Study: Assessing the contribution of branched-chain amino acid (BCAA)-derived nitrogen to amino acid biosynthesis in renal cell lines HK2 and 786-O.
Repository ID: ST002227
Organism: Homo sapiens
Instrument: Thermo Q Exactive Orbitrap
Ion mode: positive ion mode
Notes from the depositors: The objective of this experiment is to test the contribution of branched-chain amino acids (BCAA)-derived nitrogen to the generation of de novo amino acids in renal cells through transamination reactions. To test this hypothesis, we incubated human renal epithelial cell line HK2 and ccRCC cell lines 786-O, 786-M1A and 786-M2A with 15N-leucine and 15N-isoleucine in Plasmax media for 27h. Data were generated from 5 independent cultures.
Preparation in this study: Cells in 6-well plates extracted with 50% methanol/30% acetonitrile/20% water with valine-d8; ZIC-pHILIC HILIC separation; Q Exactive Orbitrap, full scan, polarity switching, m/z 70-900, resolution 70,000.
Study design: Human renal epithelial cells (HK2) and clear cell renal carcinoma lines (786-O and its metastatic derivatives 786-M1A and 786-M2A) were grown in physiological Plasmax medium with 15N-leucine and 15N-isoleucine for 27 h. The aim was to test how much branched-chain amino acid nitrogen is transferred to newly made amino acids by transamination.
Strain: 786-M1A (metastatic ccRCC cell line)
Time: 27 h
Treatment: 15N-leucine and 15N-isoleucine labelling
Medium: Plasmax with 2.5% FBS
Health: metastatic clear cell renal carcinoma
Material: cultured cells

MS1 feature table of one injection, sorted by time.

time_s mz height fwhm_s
357 286.016 9.9e4 14
357 344.314 9.7e4 23
357 230.139 8.6e4 21
358 126.141 4.1e5 11
358 126.143 2.9e5 22
358 126.151 2.7e5 10
358 342.201 1.6e5 28
358 292.034 1.4e5 16
358 508.345 1.2e5 18
358 250.117 1.0e5 19
358 309.202 9.6e4 13
358 399.211 9.6e4 21
359 175.057 2.8e5 13
359 540.445 1.7e5 10
360 212.063 1.3e5 28
362 538.161 1.6e5 22
362 366.050 1.6e5 5
362 170.095 1.4e5 15
362 137.079 9.9e4 15
362 168.068 8.4e4 37
363 234.133 1.9e5 8
363 109.064 1.1e5 14
364 481.113 1.3e5 6
364 117.061 1.2e5 9
365 116.035 7.2e5 5
365 428.237 1.4e5 18
365 212.127 1.4e5 10
367 143.081 1.5e5 5
367 217.992 1.4e5 26
368 116.103 1.0e6 6
368 117.070 9.1e5 9
368 114.128 3.6e5 16
368 98.984 3.4e5 5
369 107.070 2.1e5 8
369 446.064 2.1e5 10
369 192.074 1.8e5 15
370 244.093 6.8e5 46
370 82.052 2.1e5 21
370 194.079 8.2e4 10
370 720.016 8.2e4 9
372 444.067 8.2e5 28
372 81.044 2.7e5 14
373 354.283 2.8e5 6
373 498.279 2.1e5 18
373 253.969 9.5e4 16
374 442.070 8.3e5 28
374 117.062 5.6e5 18
374 98.060 3.1e5 5
374 90.091 3.0e5 23
375 309.146 1.1e6 28
375 272.024 1.1e5 21
377 117.079 3.5e5 16
377 297.078 3.3e5 11
377 452.393 2.6e5 11
377 80.049 2.5e5 10
378 116.053 7.8e5 11
379 94.065 2.7e5 14
379 215.093 2.3e5 9
379 310.143 1.1e5 21
379 237.195 9.1e4 8
380 232.130 4.7e5 15
380 139.049 2.9e5 10
380 368.165 1.4e5 10
382 253.115 7.1e5 19
382 158.094 4.5e5 22
382 254.112 2.6e5 6
383 98.984 5.4e5 15
383 328.153 5.0e5 24
383 446.065 2.1e5 13
383 161.031 1.3e5 16
384 116.086 7.6e5 11
384 88.112 2.3e5 11
385 154.026 3.6e5 6
385 116.172 3.5e5 29
385 333.055 3.3e5 23
385 222.169 2.4e5 5
385 128.143 2.4e5 23
385 282.118 1.3e5 26
385 91.988 9.7e4 18
387 275.951 3.6e5 10
387 195.122 3.3e5 42
387 117.032 2.3e5 24
387 207.158 1.3e5 34
387 277.948 1.3e5 30
387 107.070 1.2e5 13
387 289.255 9.9e4 16
388 88.075 5.6e5 34
388 116.087 4.0e5 14
388 116.097 2.4e5 13
388 350.325 1.9e5 11
388 260.220 1.3e5 13
389 98.984 5.6e5 8
389 117.081 3.2e5 21
390 116.106 3.9e5 6
390 80.947 3.1e5 18
390 214.098 3.1e5 39
390 81.044 2.9e5 10
390 123.055 2.3e5 18
390 115.094 1.8e5 18
390 142.122 1.7e5 56
